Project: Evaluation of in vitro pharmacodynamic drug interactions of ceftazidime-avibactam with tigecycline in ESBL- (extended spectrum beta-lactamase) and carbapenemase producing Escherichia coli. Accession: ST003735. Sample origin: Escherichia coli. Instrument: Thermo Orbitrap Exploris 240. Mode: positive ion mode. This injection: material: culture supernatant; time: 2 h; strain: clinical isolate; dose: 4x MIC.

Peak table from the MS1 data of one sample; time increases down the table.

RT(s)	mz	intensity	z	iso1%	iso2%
556	349.1505	2.1e6	1	18	-
556	345.1879	9.9e5	-	-	-
556	271.1512	7.0e5	-	-	-
556	474.2556	6.2e5	-	-	-
557	239.1026	2.7e6	1	11	-
557	487.2507	1.0e6	-	-	-
558	403.1756	2.9e6	1	15	-
558	455.2245	7.5e5	1	31	-
559	72.0807	4.7e6	-	-	-
559	146.0811	1.0e6	-	-	-
559	398.2396	7.6e5	1	20	-
559	287.1170	7.0e5	-	-	-
560	70.0650	6.4e6	-	-	-
560	182.0923	4.1e6	1	9	-
560	386.1920	2.4e6	1	23	22
561	388.1511	2.4e6	1	17	5
561	332.1814	2.0e6	-	-	-
561	444.3178	1.6e6	1	26	-
561	383.2036	9.2e5	1	19	-
562	199.1076	1.7e6	1	13	-
562	724.3729	8.4e5	1	52	-
563	182.0923	5.3e6	1	7	-
563	581.2956	7.1e5	1	44	-
564	289.0905	9.6e5	-	-	-
564	368.1649	6.0e5	-	-	-
565	685.3506	7.1e5	1	27	-
565	482.2353	6.1e5	-	-	-
566	265.1294	2.5e6	1	14	-
566	386.2032	1.5e6	1	24	-
566	249.0981	1.4e6	1	15	-
566	303.1450	1.1e6	-	-	-
566	394.2530	7.7e5	-	-	-
566	74.0235	7.1e5	-	-	-
566	408.1854	6.6e5	-	-	-
567	287.1480	1.1e6	-	-	-
567	487.2033	1.0e6	-	-	-
567	149.0266	9.8e5	-	-	-
567	188.0351	9.2e5	-	-	-
567	75.0262	7.8e5	-	-	-
567	118.0862	7.9e6	-	-	-
567	123.0843	5.4e6	-	-	-
567	72.0807	4.8e6	-	-	-
567	133.0316	1.1e6	-	-	-
567	325.1504	7.5e5	1	36	-
567	476.2825	6.6e5	1	28	-
568	393.2495	3.6e6	-	-	-
568	467.2610	1.4e6	1	22	-
568	538.2139	8.5e5	1	25	-
569	70.0650	7.6e6	-	-	-
569	174.0953	5.2e6	1	4	-
569	279.1450	4.2e6	1	16	-
569	304.1502	1.6e6	1	15	-
569	198.1236	8.3e5	-	-	-
570	86.0963	7.1e6	-	-	-
570	345.1767	2.6e6	1	18	-
570	475.2396	2.0e6	-	-	-
570	456.3179	9.8e5	1	32	-
570	487.2395	8.1e5	-	-	-
571	269.1107	8.6e5	-	-	-
571	222.0760	8.4e5	-	-	-
571	173.0950	7.3e5	1	17	58
572	368.1927	1.9e6	1	18	-
572	440.2249	1.8e6	1	22	25
572	183.1127	1.4e6	-	-	-
573	261.0903	5.9e6	1	12	4
573	301.0826	1.2e6	-	-	-
573	642.3083	9.8e5	1	28	-
573	412.1825	6.5e5	-	-	-
574	365.1052	7.1e5	-	-	-
575	449.2141	3.1e6	1	21	-
575	189.1233	2.6e6	-	-	-
575	553.8009	1.9e6	2	56	-
575	315.1773	8.5e5	-	-	-
576	86.0963	6.6e6	-	-	-
576	244.1291	5.2e6	1	11	-
576	465.2011	4.1e6	1	17	6
576	558.2876	3.1e6	1	31	7
576	180.0865	2.7e6	-	-	-
576	373.2556	2.3e6	1	20	-
576	302.1820	1.8e6	1	11	-
576	431.2134	1.6e6	-	-	-
576	362.1920	1.4e6	1	19	-
576	506.2969	1.1e6	-	-	-
576	495.2559	9.6e5	1	26	-
576	459.2448	7.9e5	1	30	-
576	303.1296	7.3e5	-	-	-
576	315.0677	7.2e5	-	-	-
576	652.2928	6.8e5	1	32	-
577	253.0930	6.6e5	-	-	-
577	276.1552	6.4e5	-	-	-
579	736.3613	2.7e6	1	35	9
579	265.0851	1.3e6	-	-	-
579	350.1379	6.0e5	-	-	-
579	90.0549	5.9e6	-	-	-
579	543.2767	9.6e5	1	19	-
579	403.2186	7.3e5	1	12	-
579	721.3142	6.3e5	1	37	-
580	118.0861	7.6e6	-	-	-
580	355.1974	2.5e6	1	17	-
580	488.2347	1.2e6	1	22	-
580	289.1504	8.3e5	-	-	-
580	104.0528	7.1e5	-	-	-
580	416.2865	7.0e5	-	-	-
581	239.1026	2.6e6	1	11	-
581	193.6328	7.7e5	-	-	-
581	227.1389	7.1e5	-	-	-
582	656.3242	8.6e5	-	-	-
582	529.2499	7.0e5	1	27	-
582	408.1798	6.9e5	-	-	-
583	318.1657	3.3e6	1	16	-
583	501.3139	1.1e6	-	-	-
583	416.2138	1.1e6	1	21	-
584	72.0806	5.6e6	-	-	-
584	244.1655	1.8e6	1	12	-
584	384.1764	1.1e6	1	20	-
584	575.3026	7.9e5	1	26	-
585	340.1868	3.5e6	1	15	-
585	206.1022	1.4e6	-	-	-
585	267.1086	1.4e6	1	12	22
585	241.1182	1.1e6	-	-	-
585	259.1420	8.7e5	-	-	-
585	342.1658	7.8e5	-	-	-
585	430.1930	7.5e5	-	-	-
586	511.2506	3.4e6	-	-	-
586	203.1138	2.0e6	-	-	-
586	328.1978	1.8e6	1	13	-
587	104.0705	6.1e6	-	-	-
587	331.1722	1.8e6	-	-	-
588	357.1879	2.2e6	1	17	-
588	133.1051	1.1e6	-	-	-
588	311.1347	6.3e5	-	-	-
589	287.1712	4.0e6	-	-	-
589	536.3186	1.1e6	1	29	-
589	427.1821	1.1e6	1	17	-
589	274.1396	1.1e6	-	-	-
589	269.1507	9.8e5	-	-	-
589	243.1451	9.0e5	-	-	-
589	512.2544	8.2e5	-	-	-
589	301.1505	7.0e5	-	-	-
590	398.2033	7.4e6	1	17	-
590	288.2028	3.2e6	1	15	-
590	246.1448	2.8e6	1	10	-
590	303.1661	1.6e6	1	11	-
590	626.3132	1.2e6	1	32	-
590	598.3190	1.0e6	1	30	-
590	192.0866	8.0e5	-	-	-
590	233.1495	7.6e5	-	-	-
591	203.1026	2.3e6	1	11	-
591	298.1871	1.8e6	1	15	-
591	304.1502	1.5e6	1	17	-
591	604.2819	6.1e5	-	-	-
592	360.2685	3.4e6	1	8	-
592	465.2010	2.5e6	-	-	-
592	616.2930	1.7e6	1	25	-
592	201.1233	6.8e5	-	-	-
592	76.0392	7.3e6	-	-	-
592	90.0548	6.1e6	-	-	-
592	233.1131	4.3e6	1	10	-
592	265.0852	3.9e6	1	10	6
592	131.1178	8.2e5	-	-	-
592	275.1236	8.1e5	-	-	-
593	334.1607	3.2e6	1	17	-
593	370.1583	1.1e6	1	17	-
593	274.1759	1.1e6	-	-	-
593	473.1876	7.1e5	-	-	-
593	410.1920	6.5e5	-	-	-
594	376.1713	3.3e6	1	18	-
594	74.0599	2.1e6	-	-	-
595	167.0895	9.2e5	-	-	-
597	161.0919	4.5e6	-	-	-
597	390.1869	3.5e6	1	17	-
597	468.2085	2.0e6	1	20	-
597	483.2558	1.9e6	1	23	-
597	287.1480	1.4e6	-	-	-
597	437.2504	1.1e6	1	16	-
598	186.1236	4.0e6	2	18	-
598	408.1762	1.8e6	1	23	-
598	488.3075	7.9e5	1	26	-
598	269.1729	6.7e5	-	-	-
599	120.0807	1.9e6	-	-	-
600	423.2600	6.0e6	1	21	-
600	291.1425	1.9e6	-	-	-
600	269.1508	1.3e6	-	-	-
600	274.1870	6.0e5	-	-	-
601	170.0923	2.3e6	1	7	-
602	120.0654	6.7e6	-	-	-
602	284.1714	1.5e6	1	15	15
603	269.1106	2.6e6	-	-	-
603	318.1656	9.2e5	1	18	-
603	229.1182	8.7e5	1	16	-
603	450.1869	7.7e5	-	-	-
603	258.1562	6.7e5	-	-	-
603	285.0844	6.3e5	-	-	-
604	493.2501	5.3e6	1	27	6
604	446.2970	2.5e6	1	26	-
604	148.0603	2.4e6	1	7	-
604	248.1261	1.2e6	-	-	-
604	580.2819	1.2e6	1	27	84
604	72.0794	1.1e6	-	-	-
604	515.2322	7.3e5	-	-	-
605	70.0650	4.9e6	-	-	-
605	334.1606	3.7e6	1	17	-
605	537.2186	1.4e6	1	28	-
605	473.2239	6.5e5	1	32	-
605	356.1425	6.3e5	-	-	-
605	269.1131	4.9e6	1	12	-
606	86.0963	7.0e6	-	-	-
606	120.0654	6.8e6	-	-	-
606	291.0973	6.7e6	1	15	-
606	475.2395	2.4e6	1	21	-
606	74.0599	2.3e6	-	-	-
606	313.0793	8.5e5	-	-	-
607	104.0705	4.7e6	-	-	-
607	190.1185	2.8e6	1	7	-
607	133.0606	9.1e5	-	-	-
607	244.1656	6.9e5	-	-	-
608	191.1025	2.7e6	1	10	-
608	414.2093	1.2e6	-	-	-
608	304.1500	7.1e5	-	-	-
609	175.1076	1.4e6	1	10	-
609	398.1686	8.9e5	1	17	-
609	358.2465	8.0e5	-	-	-
609	388.1347	7.8e5	1	18	-
610	179.1284	2.4e6	2	18	-
610	751.3720	1.3e6	1	46	17
611	118.0861	6.9e6	-	-	-
611	120.0654	6.8e6	-	-	-
611	587.2599	2.3e6	1	26	-
612	106.0497	7.5e6	1	4	-
612	191.1025	3.6e6	-	-	-
612	525.3390	2.3e6	1	27	-
612	270.1578	2.3e6	-	-	-
612	345.2494	2.2e6	1	20	-
612	60.0443	1.9e6	-	-	-
612	110.0569	9.6e5	-	-	-
612	88.0392	7.5e5	-	-	-
612	410.1556	6.5e5	-	-	-
613	118.0861	6.0e6	-	-	-
613	270.1810	2.9e6	-	-	-
613	457.2401	1.7e6	1	21	-
613	561.7980	1.2e6	2	59	-
613	216.0865	7.2e5	-	-	-
614	568.2720	3.7e6	1	29	7
615	269.1680	1.9e6	-	-	-
615	346.0545	1.2e6	1	19	-
615	450.1868	8.2e5	-	-	-
615	513.3139	7.5e5	1	25	-
615	608.2666	6.0e5	-	-	-
616	390.1868	2.2e6	1	20	-
616	412.1841	9.6e5	-	-	-
616	104.0705	4.8e6	-	-	-
616	272.1351	3.7e6	-	-	-
616	484.2033	7.9e5	-	-	-
618	70.0650	5.8e6	-	-	-
618	251.1501	3.2e6	1	16	-
618	245.1046	1.6e6	-	-	-
618	555.2290	1.6e6	1	29	-
618	537.2661	1.1e6	1	28	-
618	568.2600	8.3e5	1	29	-
618	331.1609	8.2e5	-	-	-
618	245.1237	7.7e5	-	-	-
618	403.2186	7.2e5	1	21	-
618	329.1818	6.1e5	-	-	-
619	270.1578	3.5e6	1	6	8
619	156.0767	2.4e6	-	-	-
619	70.0638	1.8e6	-	-	-
619	513.2661	7.3e5	-	-	-
619	148.0603	6.4e5	-	-	-
619	67.2906	6.0e5	-	-	-
620	502.2502	3.5e6	1	26	-
620	489.2187	2.5e6	1	20	-
620	246.1102	2.1e6	-	-	-
620	516.3134	1.8e6	1	26	-
620	515.2819	1.3e6	1	28	-
621	578.2661	2.4e6	1	25	-
621	267.0950	1.2e6	1	17	-
621	591.2977	1.1e6	1	24	-
621	343.1722	6.7e5	-	-	-
621	587.1854	6.0e5	-	-	-
622	104.0705	3.3e6	-	-	-
622	356.1426	8.8e5	-	-	-
622	233.9558	7.8e5	-	-	-
623	460.3126	6.7e6	1	23	3
623	755.3556	1.1e6	-	-	-
623	536.3072	1.0e6	1	32	-
623	112.0868	8.5e5	-	-	-
623	420.1851	6.9e5	-	-	-
623	237.9629	6.8e5	-	-	-
624	227.6548	1.5e6	2	26	-
624	475.2395	1.4e6	1	27	-
624	361.1715	6.4e5	-	-	-
625	256.1654	2.9e6	1	11	-
625	318.1657	1.2e6	1	15	-
625	604.2816	9.4e5	-	-	-
625	428.2103	7.2e5	2	28	-
625	199.0824	7.2e5	-	-	-
626	276.1075	4.3e6	1	12	-
626	323.1842	1.6e6	-	-	-
626	409.2554	7.1e5	1	24	-
627	72.0806	4.4e6	-	-	-
627	104.0705	4.2e6	-	-	-
627	191.1025	1.3e6	-	-	-
627	517.2863	9.4e5	1	27	-
628	118.0861	7.5e6	-	-	-
628	244.1291	4.0e6	1	11	-
628	586.2824	3.3e6	-	-	-
628	428.2865	9.7e5	1	27	-
628	411.2349	6.6e5	2	54	-
628	359.2399	6.5e5	-	-	-
629	168.0766	4.8e6	1	7	-
629	290.1233	1.2e6	1	15	-
629	372.1876	1.2e6	1	16	-
629	258.1560	9.5e5	-	-	-
629	460.2333	8.8e5	1	19	-
629	430.1931	6.0e5	1	26	-
629	384.1876	3.2e6	1	17	-
629	229.1294	1.8e6	1	9	-
629	506.2240	6.4e5	1	20	-
630	587.2863	7.5e5	-	-	-
630	485.2350	7.0e5	1	22	-
631	90.0548	5.6e6	-	-	-
631	467.2609	1.4e6	1	25	-
631	244.1654	7.2e5	-	-	-
632	72.0806	4.0e6	-	-	-
632	227.1025	3.1e6	1	10	-
632	311.1236	2.9e6	-	-	-
632	293.1129	1.6e6	1	17	-
632	581.8137	1.1e6	2	64	-
632	230.1498	9.1e5	-	-	-
632	346.1606	6.8e5	1	17	-
633	221.1131	6.9e6	1	8	-
633	118.0861	6.8e6	-	-	-
633	147.0763	3.8e6	-	-	-
633	520.2762	1.1e6	1	27	-
633	230.1134	1.0e6	-	-	-
633	275.1349	8.4e5	-	-	-
633	359.2651	7.2e5	1	24	-
634	203.1025	1.2e6	1	11	-
634	556.2719	9.7e5	1	20	-
634	458.2970	8.2e5	1	23	-
635	511.3233	7.5e5	1	28	-
636	414.1980	1.0e6	-	-	-
636	562.2710	8.9e5	1	35	-
637	72.0806	4.4e6	-	-	-
638	186.1236	7.8e6	-	-	-
639	288.1917	1.8e6	-	-	-
639	345.2241	1.8e6	1	15	-
640	322.1770	9.7e5	-	-	-
640	288.2680	6.0e5	-	-	-
641	120.0806	1.7e6	-	-	-
641	74.0599	1.6e6	-	-	-
641	310.1845	8.2e5	-	-	-
642	289.2000	5.0e6	1	6	5
642	203.1501	2.4e6	-	-	-
642	323.1842	1.8e6	-	-	-
642	70.0638	1.8e6	-	-	-
642	575.3979	8.9e5	1	28	-
642	72.0512	7.0e5	-	-	-
643	237.0902	2.0e6	-	-	-
643	362.1556	1.2e6	-	-	-
643	272.1351	1.1e6	-	-	-
643	612.2980	7.4e5	1	43	-
643	609.3822	6.7e5	-	-	-
644	176.1029	6.1e6	1	8	-
644	189.0869	1.9e6	1	11	-
644	122.0827	9.1e5	-	-	-
644	198.0848	6.3e5	-	-	-
645	159.0763	4.4e6	1	8	-
645	104.0705	3.6e6	-	-	-
646	120.0806	1.8e6	-	-	-
646	74.0599	1.6e6	-	-	-
646	376.1713	8.1e5	-	-	-
649	118.0861	5.7e6	-	-	-
649	603.3341	3.2e6	1	30	7
649	372.2369	1.1e6	-	-	-
649	467.2608	9.7e5	-	-	-
649	290.1234	7.5e5	-	-	-
649	186.6222	6.5e5	-	-	-
650	274.1873	3.9e6	1	11	-
650	428.2614	1.8e6	1	23	-
650	744.3513	7.5e5	1	41	-
651	330.1770	2.1e6	1	13	-
651	389.1189	8.5e5	-	-	-
651	562.2713	6.5e5	-	-	-
652	403.2298	1.2e6	-	-	-
652	414.1981	9.4e5	1	21	-
653	457.2402	4.6e6	1	23	-
653	148.0556	2.1e6	1	7	-
653	346.1832	1.7e6	-	-	-
653	359.2401	7.9e5	-	-	-
653	175.1188	7.3e5	-	-	-
654	90.0548	3.2e6	-	-	-
654	290.2097	1.4e6	-	-	-
654	148.0538	8.7e5	1	17	-
654	148.0835	6.8e5	-	-	-
654	290.1345	6.2e5	-	-	-
654	267.1007	4.7e6	1	11	5
654	343.1721	2.2e6	1	17	-
655	131.0337	1.6e6	-	-	-
655	297.1077	1.5e6	-	-	-
